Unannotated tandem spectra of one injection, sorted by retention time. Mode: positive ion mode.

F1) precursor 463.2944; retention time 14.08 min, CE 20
[41.973:9;43.060:43;50.917:9;104.954:9;124.995:64;125.007:9;175.108:43;241.210:41;418.820:37;463.297:100]

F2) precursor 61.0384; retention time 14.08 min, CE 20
[54.087:100;55.990:100]

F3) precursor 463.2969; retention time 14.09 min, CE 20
[43.907:9;135.981:60;250.011:62;267.880:31;278.277:54;312.293:21;335.804:10;422.255:56;435.338:46;463.295:100]

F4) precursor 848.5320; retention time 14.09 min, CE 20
[123.117:56;146.977:94;184.072:61;541.467:54;597.478:100;598.477:69;722.482:59;780.563:65;781.538:83;829.948:54]

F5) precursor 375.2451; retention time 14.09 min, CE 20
[64.041:3;131.066:3;133.133:3;135.002:11;143.859:19;296.118:15;297.124:10;308.896:13;358.288:10;375.244:100]

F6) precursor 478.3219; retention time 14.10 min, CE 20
[148.921:33;284.258:32;300.189:25;303.236:49;307.183:48;366.293:40;370.904:25;418.295:36;419.254:36;478.320:100]

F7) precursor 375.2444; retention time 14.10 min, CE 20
[46.918:2;61.039:7;65.037:15;132.029:2;177.043:2;289.208:10;296.121:9;296.172:4;297.136:6;375.246:100]

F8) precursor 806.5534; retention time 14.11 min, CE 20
[111.079:21;146.979:54;184.070:100;239.231:16;621.483:23;623.493:23;625.502:19;749.499:15;780.546:25;806.551:29]

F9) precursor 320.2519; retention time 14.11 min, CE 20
[57.069:100;74.922:23;88.056:23;100.905:23;142.835:23;144.930:23;156.948:79;267.047:26;268.821:79;320.251:56]

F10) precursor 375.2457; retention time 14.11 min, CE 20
[58.065:7;64.091:2;77.029:2;185.073:6;189.862:8;193.162:2;249.106:8;296.123:12;297.123:26;375.245:100]

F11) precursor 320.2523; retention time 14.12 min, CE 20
[57.068:100;62.981:93;83.048:44;118.931:17;128.855:17;172.016:67;181.923:17;189.929:17;272.959:17]

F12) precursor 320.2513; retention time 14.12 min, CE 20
[57.033:57;75.938:16;102.937:16;117.993:16;120.010:16;130.049:90;184.071:69;194.970:16;218.866:57;320.253:100]

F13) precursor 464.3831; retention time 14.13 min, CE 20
[168.001:32;184.068:22;190.096:37;272.164:27;291.117:27;334.041:28;401.148:24;417.313:25;428.365:33;464.384:100]

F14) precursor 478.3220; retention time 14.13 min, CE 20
[61.043:100;189.021:57;227.180:84;248.033:84;256.884:65;283.260:59;303.213:100;337.150:80;339.289:65;478.316:57]

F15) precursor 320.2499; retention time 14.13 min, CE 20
[92.101:17;224.150:22;247.946:17;253.115:17;320.247:100]

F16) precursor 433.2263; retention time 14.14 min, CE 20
[96.088:47;140.142:48;155.008:45;161.128:51;166.061:79;313.266:46;321.254:87;339.264:76;386.224:82;414.296:100]

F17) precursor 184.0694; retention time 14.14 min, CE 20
[58.942:58;60.043:100;93.895:29;139.118:29;145.193:29;170.886:29]

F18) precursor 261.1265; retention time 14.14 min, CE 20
[59.047:100;85.866:12;96.991:12;130.172:12;149.092:62;161.068:46;211.805:12;224.827:12;261.129:89]

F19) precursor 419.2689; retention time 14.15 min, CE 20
[43.021:16;53.037:13;55.054:18;108.043:22;109.100:11;140.996:12;162.943:11;206.188:10;321.218:11;419.270:100]

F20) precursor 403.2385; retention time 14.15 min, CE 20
[45.035:18;101.057:4;133.855:5;137.092:20;167.203:4;211.947:4;243.133:4;269.239:4;284.261:15;403.240:100]

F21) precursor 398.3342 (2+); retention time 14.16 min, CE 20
[45.033:100;57.071:92;71.094:41;125.000:59;184.070:65;262.249:74;264.263:67;271.151:49;318.103:84;478.324:43]

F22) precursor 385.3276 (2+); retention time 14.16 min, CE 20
[45.033:36;57.069:79;109.062:34;123.115:33;124.997:48;162.946:28;184.070:100;264.265:53;324.328:44;387.207:28]

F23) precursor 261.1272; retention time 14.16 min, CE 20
[45.045:7;62.980:29;84.944:33;85.980:7;125.981:40;144.981:37;207.001:7;261.125:100]

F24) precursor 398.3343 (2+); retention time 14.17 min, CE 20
[43.054:47;45.033:62;51.939:23;53.037:31;57.067:44;107.084:24;124.998:29;184.071:100;264.267:38;318.103:66]

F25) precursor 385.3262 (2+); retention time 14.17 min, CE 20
[43.056:4;57.069:43;82.063:6;124.997:18;166.059:21;184.071:100;222.184:10;262.251:20;264.265:55;289.646:23]

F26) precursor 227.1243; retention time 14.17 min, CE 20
[79.054:100;108.043:75;117.884:18;130.989:18;175.831:18;211.896:18]

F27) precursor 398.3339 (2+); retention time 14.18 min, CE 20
[41.039:39;43.053:31;46.036:29;55.053:35;60.079:32;71.084:29;121.066:21;184.070:100;264.269:22;319.188:31]

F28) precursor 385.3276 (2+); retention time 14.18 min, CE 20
[43.053:36;57.067:41;71.074:24;98.983:22;124.998:43;125.097:26;133.073:26;184.071:100;250.251:24;266.280:21]

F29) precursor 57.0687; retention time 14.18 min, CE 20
[44.830:100]

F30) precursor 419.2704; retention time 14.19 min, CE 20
[55.053:14;98.973:12;98.983:11;109.099:11;131.082:8;155.012:10;226.948:9;238.917:13;292.195:9;419.272:100]

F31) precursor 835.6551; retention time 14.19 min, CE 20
[184.069:48;573.474:31;577.508:23;652.592:43;653.599:53;654.599:28;683.797:28;776.580:34;833.637:32;835.651:100]

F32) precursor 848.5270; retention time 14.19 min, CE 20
[146.982:57;184.074:32;216.990:39;482.284:54;548.275:32;597.476:100;705.921:45;780.545:36;829.192:44;848.517:79]

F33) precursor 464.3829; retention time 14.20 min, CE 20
[64.041:10;111.044:76;125.000:51;148.924:49;200.113:40;337.155:30;419.302:47;420.120:38;435.797:47;464.382:100]

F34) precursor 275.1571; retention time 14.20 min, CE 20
[43.053:100;49.968:12;88.919:12;102.992:12;131.009:12;139.931:12;184.058:32;213.131:38;228.937:38;275.158:51]

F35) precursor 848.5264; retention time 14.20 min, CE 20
[137.132:37;146.982:100;184.072:46;353.280:48;591.511:30;597.475:70;668.644:30;778.529:36;780.538:55;848.528:95]

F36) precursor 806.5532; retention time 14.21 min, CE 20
[124.998:26;146.980:37;184.070:100;605.539:15;623.485:24;626.579:19;652.589:15;749.491:17;804.531:19;806.559:52]

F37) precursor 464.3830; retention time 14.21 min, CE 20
[57.070:41;117.976:29;163.985:26;171.060:31;191.030:32;224.064:41;248.925:38;335.165:26;366.297:29;464.386:100]

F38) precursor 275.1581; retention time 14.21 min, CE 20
[42.033:73;43.054:76;52.047:14;59.389:14;74.060:57;80.947:83;115.053:56;205.041:100;257.261:78;275.158:70]

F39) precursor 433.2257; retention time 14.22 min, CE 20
[41.038:60;58.065:43;69.068:70;135.116:65;136.048:48;169.098:39;184.070:93;190.997:53;414.296:51;415.306:100]

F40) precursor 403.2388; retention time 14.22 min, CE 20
[55.052:34;159.004:31;184.069:30;204.991:19;290.059:15;301.896:20;325.136:21;336.063:34;360.726:16;403.240:100]

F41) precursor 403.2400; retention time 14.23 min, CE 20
[62.981:39;80.069:4;130.976:25;184.070:61;264.264:7;283.262:12;284.268:12;343.188:20;378.290:14;403.236:100]

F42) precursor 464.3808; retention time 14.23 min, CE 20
[136.047:15;155.009:25;179.068:35;180.953:26;291.112:18;354.264:29;369.195:16;420.313:28;426.827:25;464.386:100]

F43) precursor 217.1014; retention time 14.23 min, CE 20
[40.144:20;50.157:20;56.631:20;67.601:20;72.935:100;74.325:20;84.473:20;93.624:20;102.580:20;143.649:23]

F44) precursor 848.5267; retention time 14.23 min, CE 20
[234.158:98;409.235:82;589.197:96;597.466:89;624.547:82;650.564:86;721.465:88;780.539:100;781.545:91;848.531:91]

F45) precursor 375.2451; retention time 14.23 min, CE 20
[62.980:4;164.078:6;211.035:12;260.885:7;296.119:57;296.167:8;297.120:8;297.888:4;318.206:15;375.245:100]

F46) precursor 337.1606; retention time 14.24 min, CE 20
[43.053:100;185.057:12;189.001:60;212.263:12;240.251:58;250.223:12;278.038:28;321.329:88;321.398:15;337.164:49]

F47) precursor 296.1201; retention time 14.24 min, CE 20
[43.054:100;50.908:15;61.039:72;80.946:58;97.025:15;145.053:15;241.084:15;279.048:15]

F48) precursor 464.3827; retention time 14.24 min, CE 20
[67.053:20;147.979:16;148.923:23;237.940:19;288.137:14;337.154:24;385.282:13;419.337:23;420.034:16;464.382:100]

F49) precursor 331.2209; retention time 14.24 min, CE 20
[78.992:7;85.100:65;113.931:7;149.816:7;209.128:7;222.256:7;284.006:7;289.104:25;306.163:33;331.220:100]

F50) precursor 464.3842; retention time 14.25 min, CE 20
[46.036:25;135.000:39;202.007:27;208.950:20;242.002:27;259.947:26;300.977:21;339.243:49;394.258:25;464.383:100]

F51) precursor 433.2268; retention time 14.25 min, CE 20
[43.053:48;133.084:57;155.006:50;166.012:49;177.122:55;279.066:46;301.158:51;313.269:100;425.300:50;433.225:56]

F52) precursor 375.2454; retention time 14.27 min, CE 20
[43.060:10;57.069:7;91.069:2;185.094:10;193.066:2;205.093:2;249.108:5;296.121:27;297.127:13;375.245:100]

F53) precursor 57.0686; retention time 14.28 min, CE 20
[40.505:100;51.637:100]

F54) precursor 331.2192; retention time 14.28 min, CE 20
[57.069:37;61.040:54;65.011:7;123.139:7;131.049:44;220.059:41;231.900:7;258.063:41;319.354:7;331.221:100]

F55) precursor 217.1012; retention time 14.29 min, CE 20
[90.944:88;131.046:36;131.066:100;148.174:14;179.152:14;187.109:39]

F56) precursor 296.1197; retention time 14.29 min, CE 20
[43.057:33;54.041:100;62.037:11;68.057:11;141.082:11;151.110:33;173.840:11;194.081:35;228.214:12;296.123:33]

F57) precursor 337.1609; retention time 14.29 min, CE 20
[57.069:100;80.077:17;135.004:100;197.169:70;216.866:37;223.152:17;256.165:17]

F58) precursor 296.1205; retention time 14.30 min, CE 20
[42.999:68;45.033:100;65.102:12;69.367:12;71.086:63;73.028:63;74.033:52;81.066:56;151.111:53;181.099:51]

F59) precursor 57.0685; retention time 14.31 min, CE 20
[55.006:100]

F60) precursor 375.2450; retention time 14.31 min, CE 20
[105.917:2;116.068:13;156.915:14;197.083:7;256.127:10;296.123:88;307.870:5;309.931:10;344.193:7;375.246:100]

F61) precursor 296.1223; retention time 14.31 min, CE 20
[43.018:100;45.912:17;103.003:17;149.155:17;234.275:17;267.993:69;291.310:17;296.126:44]

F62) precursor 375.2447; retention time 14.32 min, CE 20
[109.979:8;170.867:5;171.060:9;269.034:9;273.216:4;296.122:44;296.150:5;297.128:10;313.293:4;375.243:100]

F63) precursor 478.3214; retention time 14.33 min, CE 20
[44.051:89;55.960:64;283.257:60;303.224:64;329.226:56;339.280:100;350.188:96;364.262:64;433.226:62;478.320:71]

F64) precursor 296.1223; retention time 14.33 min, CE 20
[43.054:100;70.886:16;71.925:16;74.058:20;100.905:16;136.039:78;143.919:16;158.980:55;237.142:76;278.203:65]

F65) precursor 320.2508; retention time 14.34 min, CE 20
[71.048:64;73.027:71;130.017:13;133.102:47;172.858:46;184.887:100;214.259:13;232.983:13;237.053:34;320.255:99]

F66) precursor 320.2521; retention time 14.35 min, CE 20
[42.937:7;71.082:34;78.992:7;86.096:28;102.885:7;184.888:26;192.186:36;233.751:7;263.100:16;320.251:100]

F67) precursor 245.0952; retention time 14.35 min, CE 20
[55.055:88;87.067:18;96.098:18;116.058:84;127.961:18;149.134:100;158.966:100]

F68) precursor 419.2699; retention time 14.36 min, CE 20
[71.046:14;93.068:21;98.982:16;124.998:33;162.946:18;184.072:22;303.214:12;320.055:10;363.240:18;419.272:100]

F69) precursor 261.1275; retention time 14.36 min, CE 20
[53.038:38;67.891:8;77.843:8;93.217:8;103.793:8;163.637:8;164.568:8;165.428:8;167.480:8;261.125:100]

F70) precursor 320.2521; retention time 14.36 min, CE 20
[108.972:8;136.893:8;197.889:29;201.829:8;205.124:8;224.883:8;262.075:8;278.933:8;291.224:13;320.251:100]

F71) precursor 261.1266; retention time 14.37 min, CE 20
[46.968:4;133.903:4;155.030:18;159.941:20;180.970:4;192.108:4;196.060:4;200.198:36;229.125:4;261.129:100]

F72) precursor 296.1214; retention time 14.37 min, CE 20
[67.054:83;79.093:17;92.092:17;104.114:17;172.071:17;194.953:17;197.115:80;219.171:19;269.222:100;278.216:80]

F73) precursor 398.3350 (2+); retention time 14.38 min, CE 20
[43.054:22;45.033:22;55.055:19;57.069:50;79.055:15;124.998:22;184.070:100;262.249:43;264.263:37;318.104:42]

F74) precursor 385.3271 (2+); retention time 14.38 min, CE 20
[41.043:40;45.033:38;184.071:70;185.074:100;264.268:100;300.801:32;325.325:34;328.197:33;388.387:29;594.155:33]

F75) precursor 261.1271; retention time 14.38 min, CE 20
[67.053:23;72.944:7;78.104:7;103.998:7;148.952:7;220.250:7;261.128:100]

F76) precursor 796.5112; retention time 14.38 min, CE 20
[146.980:22;164.947:9;184.070:100;185.074:22;195.001:14;422.882:9;612.600:11;635.456:10;780.553:15;796.514:28]

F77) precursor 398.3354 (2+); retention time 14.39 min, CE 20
[43.054:44;45.032:96;53.039:40;124.998:25;165.091:24;184.071:100;264.266:38;318.103:45;319.106:59;319.190:27]

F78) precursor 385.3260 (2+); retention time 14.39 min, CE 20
[45.047:20;46.036:35;57.068:31;60.080:21;69.068:29;82.063:24;124.998:20;165.161:28;184.070:100;293.280:24]

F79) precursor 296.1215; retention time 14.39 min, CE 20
[57.068:90;57.933:19;62.979:100;78.914:19;123.073:19;143.104:79;148.848:19;199.125:19;216.030:19;253.198:67]

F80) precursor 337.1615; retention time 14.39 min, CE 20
[44.012:97;45.036:84;55.055:100;57.069:87;111.114:63;140.983:59;270.239:74;283.109:74;318.200:56;322.311:65]

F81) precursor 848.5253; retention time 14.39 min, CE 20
[204.103:45;336.904:56;502.318:60;597.482:64;599.493:52;667.528:55;721.471:76;780.545:100;782.536:52;848.529:84]

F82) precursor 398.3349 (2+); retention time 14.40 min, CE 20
[43.054:23;45.033:100;57.070:39;69.068:28;120.077:17;135.113:16;184.071:42;262.252:30;318.106:33;337.204:23]

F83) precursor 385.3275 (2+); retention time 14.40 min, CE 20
[41.037:23;43.055:18;71.345:5;73.027:26;104.105:35;119.082:15;184.071:100;227.126:29;340.349:15;348.857:26]

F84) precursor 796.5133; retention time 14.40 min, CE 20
[86.094:10;146.979:41;151.148:12;184.071:100;627.582:11;737.443:9;780.545:13;781.543:14;786.594:11;796.516:16]

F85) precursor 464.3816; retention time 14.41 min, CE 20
[57.070:31;162.939:18;202.087:23;207.065:17;366.200:17;378.194:29;385.286:13;421.054:16;442.308:21;464.385:100]

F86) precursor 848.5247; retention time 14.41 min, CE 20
[86.096:38;146.979:39;309.273:41;332.053:39;575.493:52;578.513:33;597.480:65;780.545:58;781.542:38;848.527:100]

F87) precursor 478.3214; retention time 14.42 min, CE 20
[44.931:10;59.080:31;75.982:10;130.088:35;257.256:21;284.106:58;308.290:75;339.283:100;367.238:40;478.320:56]

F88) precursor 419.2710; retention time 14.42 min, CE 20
[57.069:18;66.086:5;73.949:5;155.007:65;184.068:16;217.039:24;305.204:22;340.248:9;400.324:12;419.269:100]

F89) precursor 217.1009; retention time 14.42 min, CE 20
[57.056:20;103.963:20;169.095:20;196.025:20;217.101:100]

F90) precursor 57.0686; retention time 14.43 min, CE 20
[40.687:100;47.218:100]

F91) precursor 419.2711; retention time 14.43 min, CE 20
[43.054:20;83.010:17;155.008:18;195.181:15;219.998:14;280.260:12;304.217:11;340.233:9;401.269:8;419.273:100]

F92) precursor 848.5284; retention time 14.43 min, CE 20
[86.095:47;146.979:100;184.074:65;327.828:48;575.500:54;597.475:34;598.477:72;780.545:41;846.544:36;848.535:58]

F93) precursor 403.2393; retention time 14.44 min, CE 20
[42.923:8;47.037:75;71.073:29;184.069:76;251.124:27;291.240:8;302.284:8;332.359:8;384.377:29;403.238:100]

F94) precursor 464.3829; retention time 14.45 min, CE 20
[142.937:10;148.925:20;240.095:20;262.114:9;337.166:10;346.942:13;377.182:9;420.040:15;423.260:13;464.382:100]

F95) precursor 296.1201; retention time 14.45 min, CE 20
[45.033:100;50.953:20;56.058:67;73.031:71;81.033:96;133.084:96;151.146:64;168.944:53;277.216:78;296.117:24]

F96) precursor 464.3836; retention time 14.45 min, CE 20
[62.981:51;183.065:24;194.992:25;297.014:38;332.153:43;335.170:30;355.212:40;371.195:24;385.291:30;464.385:100]

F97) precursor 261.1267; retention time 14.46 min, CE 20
[71.082:100;84.864:11;115.102:11;239.077:11;239.749:11;261.127:87]

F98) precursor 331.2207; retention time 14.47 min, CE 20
[56.018:100;83.083:73;142.894:51;154.156:14;163.810:14;196.964:14;209.178:14;250.952:57;254.861:81;271.272:38]

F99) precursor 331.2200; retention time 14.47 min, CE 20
[95.916:11;105.070:39;121.960:11;148.959:65;172.987:37;192.171:11;204.908:11;250.004:44;256.100:11;331.219:100]

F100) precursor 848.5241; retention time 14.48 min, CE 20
[146.978:28;147.983:27;184.070:100;263.119:26;576.502:31;597.475:68;606.354:27;721.471:41;780.542:47;848.529:33]

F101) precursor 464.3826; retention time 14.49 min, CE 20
[72.936:11;162.946:12;166.083:25;184.069:17;184.892:12;318.176:9;338.167:11;398.057:11;428.156:11;464.380:100]

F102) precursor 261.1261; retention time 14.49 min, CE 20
[43.029:74;50.897:11;140.903:11;145.917:11;166.834:11;200.196:45;209.924:11;227.171:11;261.127:100]

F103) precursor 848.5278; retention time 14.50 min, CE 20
[146.979:100;184.073:76;558.228:25;580.643:30;597.476:50;598.484:21;780.541:32;781.547:25;806.552:20;848.527:30]

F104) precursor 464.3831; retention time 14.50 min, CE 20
[110.069:23;125.933:27;150.980:23;155.067:18;184.071:17;377.187:19;420.040:13;427.800:24;435.830:22;464.383:100]

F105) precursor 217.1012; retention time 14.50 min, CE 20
[69.068:90;79.934:22;79.990:22;81.017:22;121.099:100;217.101:100]

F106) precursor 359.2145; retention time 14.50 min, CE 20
[149.097:20;174.122:20;183.146:20;203.045:20;264.263:60;274.137:69;278.172:100;324.770:20;328.115:20]

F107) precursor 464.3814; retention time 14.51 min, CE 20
[54.904:8;125.003:29;184.062:23;189.004:31;191.033:21;233.067:20;304.214:59;337.155:35;387.067:49;464.384:100]

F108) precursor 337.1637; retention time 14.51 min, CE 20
[41.038:67;57.039:37;69.034:67;109.025:83;111.077:94;120.080:88;123.116:58;184.166:100;250.247:98;259.145:63]

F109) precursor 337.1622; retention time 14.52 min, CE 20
[43.054:100;53.010:15;60.031:33;65.906:15;71.929:67;156.135:67;159.080:63;179.176:65;202.897:42;244.982:93]

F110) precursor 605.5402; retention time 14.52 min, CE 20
[43.067:49;48.898:9;56.057:65;57.068:94;98.108:9;464.015:34;483.164:18;603.527:21;603.593:25;605.547:100]

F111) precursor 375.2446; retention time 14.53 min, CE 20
[45.032:11;126.873:14;199.105:10;219.081:10;247.073:13;296.122:100;298.279:3;311.289:7;356.264:15;375.245:74]

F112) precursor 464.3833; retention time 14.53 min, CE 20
[68.058:15;187.023:10;199.092:12;250.047:9;337.159:9;349.160:9;355.884:12;363.246:11;442.295:9;464.383:100]

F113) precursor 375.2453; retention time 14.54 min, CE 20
[45.033:9;184.070:10;211.035:8;247.161:2;251.138:7;296.122:100;297.123:11;317.155:7;375.244:79]

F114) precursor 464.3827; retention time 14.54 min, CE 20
[45.033:19;45.066:4;182.908:9;212.178:2;248.082:10;315.917:8;334.170:8;363.242:10;420.043:5;464.383:100]

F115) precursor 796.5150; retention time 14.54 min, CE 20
[55.053:16;131.955:28;146.980:19;184.071:100;185.073:20;601.507:13;758.568:13;780.539:29;782.556:29;796.518:53]

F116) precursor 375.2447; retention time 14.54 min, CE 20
[73.028:6;73.970:1;123.040:6;132.090:1;141.051:2;158.939:1;211.033:2;296.121:57;297.125:6;375.247:100]

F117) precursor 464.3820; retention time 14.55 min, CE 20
[44.049:16;125.000:23;141.055:12;156.978:12;197.019:15;220.026:12;243.111:12;280.004:14;437.344:19;464.385:100]

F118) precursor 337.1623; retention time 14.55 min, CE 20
[47.022:11;48.962:11;53.600:11;57.964:11;86.362:11;96.447:11;99.323:11;113.479:11;121.960:11;237.108:100]

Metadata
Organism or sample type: Homo sapiens
Mass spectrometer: Bruker TIMS tof MS
Study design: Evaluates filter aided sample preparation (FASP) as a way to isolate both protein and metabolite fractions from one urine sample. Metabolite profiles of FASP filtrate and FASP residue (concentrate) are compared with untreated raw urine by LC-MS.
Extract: FASP filtrate
Material: urine
Run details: chromatography: Reversed phase; Bruker Intensity Solo 1.8 C18-2 (2.1 × 100 mm 1.8 μm 90 Å); sample source: Urine
Data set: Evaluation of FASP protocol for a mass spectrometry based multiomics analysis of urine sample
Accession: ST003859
